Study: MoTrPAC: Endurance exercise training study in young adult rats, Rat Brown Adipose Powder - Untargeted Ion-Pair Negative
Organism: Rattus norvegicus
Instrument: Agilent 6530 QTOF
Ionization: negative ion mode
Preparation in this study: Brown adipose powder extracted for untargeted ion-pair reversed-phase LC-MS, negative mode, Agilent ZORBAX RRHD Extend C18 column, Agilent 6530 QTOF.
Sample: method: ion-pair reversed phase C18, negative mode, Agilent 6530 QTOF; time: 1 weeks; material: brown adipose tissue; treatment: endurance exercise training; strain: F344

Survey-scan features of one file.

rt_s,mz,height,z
859,1034.990,2.8e3,-
859,1012.007,2.6e3,-
859,944.987,2.3e3,-
859,963.998,2.2e3,-
859,967.997,2.2e3,-
859,958.987,2.1e3,-
859,944.007,2.1e3,-
860,266.200,7.4e3,-
860,572.287,5.4e3,-
860,1088.006,3.4e3,-
860,1164.999,3.4e3,1
860,1170.011,3.4e3,-
860,1094.996,3.3e3,1
860,1106.005,3.3e3,-
860,1184.012,3.2e3,-
860,527.294,3.2e3,-
860,1078.000,3.1e3,-
860,329.193,3.0e3,-
860,1198.012,2.9e3,-
860,1074.009,2.9e3,-
860,1010.001,2.9e3,-
860,1032.003,2.8e3,1
860,981.981,2.8e3,-
860,1018.006,2.5e3,-
860,1018.988,2.5e3,-
860,143.985,2.3e3,-
860,1004.992,2.3e3,-
860,986.987,2.1e3,-
860,943.990,2.1e3,-
861,1116.995,3.9e3,-
861,1082.003,3.5e3,-
861,1130.000,3.4e3,-
861,1104.007,3.3e3,-
861,1098.007,3.3e3,-
861,1048.000,3.2e3,1
861,1072.006,3.1e3,-
861,1168.013,3.0e3,-
861,987.996,2.8e3,-
861,1022.003,2.8e3,-
861,954.003,2.8e3,-
861,971.999,2.7e3,-
861,961.992,2.7e3,-
861,972.231,2.7e3,1
861,585.325,2.6e3,-
861,957.998,2.5e3,-
861,1040.986,2.4e3,-
861,974.990,2.3e3,-
862,744.923,4.9e3,-
862,1066.006,3.6e3,-
862,1080.006,3.3e3,-
862,1088.991,3.2e3,-
862,1008.000,3.2e3,-
862,1030.002,3.2e3,-
862,1102.011,3.2e3,-
862,1056.005,3.2e3,-
862,1190.012,3.1e3,-
862,1154.011,3.1e3,-
862,1064.007,2.9e3,-
862,1194.011,2.9e3,-
862,998.980,2.4e3,-
862,915.988,2.3e3,-
862,929.997,2.1e3,-
863,389.293,6.1e3,1
863,435.084,5.0e3,-
863,605.033,4.2e3,-
863,1062.003,3.5e3,-
863,1156.008,3.5e3,-
863,1140.008,3.1e3,-
863,1122.010,3.1e3,-
863,1046.002,3.1e3,-
863,975.994,3.0e3,-
863,1005.996,3.0e3,-
863,1092.005,3.0e3,-
863,965.998,3.0e3,-
863,1028.001,2.9e3,-
863,1060.005,2.9e3,-
863,859.966,2.8e3,-
863,1016.003,2.7e3,-
863,690.007,2.6e3,-
863,951.995,2.5e3,-
863,560.259,2.5e3,-
863,538.277,2.4e3,-
864,350.111,8.9e3,-
864,567.294,4.5e3,1
864,440.142,3.6e3,-
864,1148.014,3.4e3,-
864,1152.008,3.3e3,-
864,1118.006,3.3e3,-
864,1076.003,3.3e3,-
864,1044.005,3.2e3,-
864,1176.006,3.0e3,-
864,1112.011,3.0e3,-
864,989.997,2.8e3,-
864,1001.999,2.8e3,1
864,1011.996,2.8e3,-
864,1063.998,2.8e3,-
864,307.145,2.7e3,-
864,1013.997,2.6e3,-
864,557.295,2.4e3,-
864,933.994,2.1e3,-
